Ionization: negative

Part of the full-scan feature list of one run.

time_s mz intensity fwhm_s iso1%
882 713.176 2.9e1 11 -
883 925.242 2.7e1 12 78
895 925.224 3.9e1 4 -
902 117.930 3.6e1 19 -
908 926.244 3.2e1 19 -
911 114.936 2.8e1 8 -
916 457.321 3.5e1 8 -
920 117.930 4.0e1 10 -
922 162.895 2.8e1 55 -
923 714.190 2.6e1 38 -
932 116.927 2.4e2 140 -
936 714.199 3.3e1 5 -
941 925.241 8.8e1 71 64
945 355.165 3.8e1 7 -
946 713.191 6.3e1 34 -
947 325.185 2.6e1 6 -
951 325.189 2.5e1 8 -
952 714.194 3.6e1 10 -
954 485.292 2.6e1 9 -
959 485.286 2.8e1 21 -
962 926.254 4.0e1 11 -
963 182.991 3.8e1 29 -
973 117.927 5.8e1 116 -
975 741.421 3.2e1 4 -
982 182.991 4.9e1 14 -
982 925.249 3.3e1 11 -
983 101.935 3.0e1 93 -
991 115.920 4.3e2 139 -
992 116.191 3.7e1 36 -
992 201.862 2.7e1 33 -
994 199.851 2.7e1 13 -
995 200.860 9.2e1 43 -
996 113.928 4.5e1 109 -
1003 116.189 2.8e1 15 -
1025 100.934 1.7e2 120 -
1027 117.925 4.6e1 20 -
1043 117.924 3.4e1 24 -
1046 293.181 4.5e1 23 -
1048 182.990 7.1e1 92 -
1053 101.934 2.8e1 22 -
1062 112.986 2.4e2 93 -
1062 316.953 9.1e1 8 -
1062 452.924 6.6e1 6 -
1062 588.907 5.2e1 5 -
1063 248.964 1.0e2 9 -
1063 384.940 6.2e1 7 -
1063 129.976 2.7e1 10 -
1064 620.852 2.8e1 5 -
1065 180.975 3.2e1 8 -
1065 468.902 2.8e1 6 -
1066 160.910 3.2e1 7 -
1069 646.660 7.7e1 5 -
1071 679.630 2.7e1 5 -
1072 625.652 2.7e1 5 -
1074 524.715 2.7e1 6 -
1075 420.792 8.4e1 7 -
1075 539.714 5.2e1 9 -
1075 718.641 4.6e1 7 -
1075 757.562 4.1e1 13 -
1075 542.712 3.1e1 6 -
1076 102.950 1.1e2 13 -
1076 217.863 8.0e1 10 -
1076 658.649 4.8e1 7 -
1076 173.871 3.5e1 10 -
1076 804.550 3.3e1 8 -
1077 352.857 2.8e2 11 12
1077 146.939 1.6e2 11 -
1077 190.930 1.5e2 11 -
1077 307.858 1.5e2 10 -
1077 469.786 1.4e2 11 -
1077 262.860 8.8e1 10 -
1077 455.784 4.4e1 9 -
1077 755.573 4.3e1 7 -
1077 173.875 2.8e1 14 -
1077 839.523 2.8e1 8 -
1077 467.794 2.5e1 9 -
1078 570.709 1.1e2 10 -
1078 572.714 7.1e1 13 -
1078 689.618 5.4e1 12 -
1078 391.787 5.1e1 10 -
1078 218.871 4.8e1 11 -
1078 350.864 4.5e1 9 -
1078 713.578 3.9e1 6 -
1078 644.624 3.8e1 7 -
1078 792.553 3.0e1 8 -
1078 734.616 2.9e1 6 -
1079 336.862 6.6e1 9 -
1079 687.623 5.9e1 7 -
1079 235.928 3.6e1 5 -
1079 790.544 2.5e1 6 -
1080 522.677 3.3e1 7 -
1082 418.754 5.9e1 7 -
1082 421.751 5.4e1 16 -
1082 685.621 4.2e1 5 -
1082 190.889 3.4e1 21 -
1082 336.769 3.1e1 7 -
1083 564.641 4.5e1 7 -
1083 640.600 3.3e1 8 -
1083 188.888 3.0e1 15 -
1083 435.683 2.8e1 15 -
1083 187.892 2.6e1 8 -
1084 302.789 6.0e1 5 -
1084 422.743 5.4e1 17 -
1084 710.558 5.2e1 5 -
1084 146.899 4.9e1 29 -
1084 564.650 3.9e1 15 -
1084 143.901 3.1e1 12 -
1085 451.701 4.5e1 12 -
1085 363.723 4.1e1 10 -
1085 216.832 3.3e1 11 -
1085 402.714 3.3e1 8 -
1085 235.930 3.0e1 9 -
1085 405.715 2.7e1 7 -
1086 304.791 7.9e1 44 -
1086 566.646 5.0e1 12 -
1086 359.718 3.9e1 10 -
1086 662.517 2.7e1 7 -
1087 160.895 9.6e1 17 -
1087 450.697 4.9e1 14 -
1087 358.721 4.1e1 8 -
1087 642.594 3.4e1 9 -
1087 218.831 2.7e1 14 -
1087 144.899 2.7e1 19 -
1088 160.893 8.8e1 18 -
1088 302.786 7.7e1 6 -
1088 306.789 6.5e1 8 -
1088 308.786 5.1e1 27 -
1088 303.798 4.5e1 6 -
1088 300.790 3.8e1 12 -
1088 364.729 3.0e1 9 -
1089 445.686 3.1e1 13 -
1089 404.711 2.8e1 11 -
1090 306.792 5.9e1 8 -
1094 564.639 2.7e1 8 -
1096 246.941 3.5e1 7 -
1096 360.720 3.0e1 12 -
1099 248.943 3.7e1 18 -
1101 352.856 3.9e1 16 -
1105 300.795 3.7e1 7 -
1106 302.792 5.2e1 13 -
1106 306.793 4.7e1 7 -
1106 301.789 2.7e1 10 -
1109 306.788 4.2e1 22 -
1112 160.895 6.9e1 22 -
1113 250.946 4.7e1 67 -
1117 246.940 4.4e1 7 -
1117 247.945 2.6e1 24 -
1119 307.789 3.6e1 13 -
1123 248.944 4.4e1 45 -
1126 308.790 2.8e1 7 -
1128 246.938 3.6e1 10 -
1136 307.792 3.0e1 18 -
1141 304.794 4.1e1 10 -
1148 304.787 2.8e1 8 -
1149 302.793 3.7e1 13 -
1150 306.791 3.4e1 15 -
1154 304.795 3.5e1 5 -
1161 250.947 3.6e1 7 -
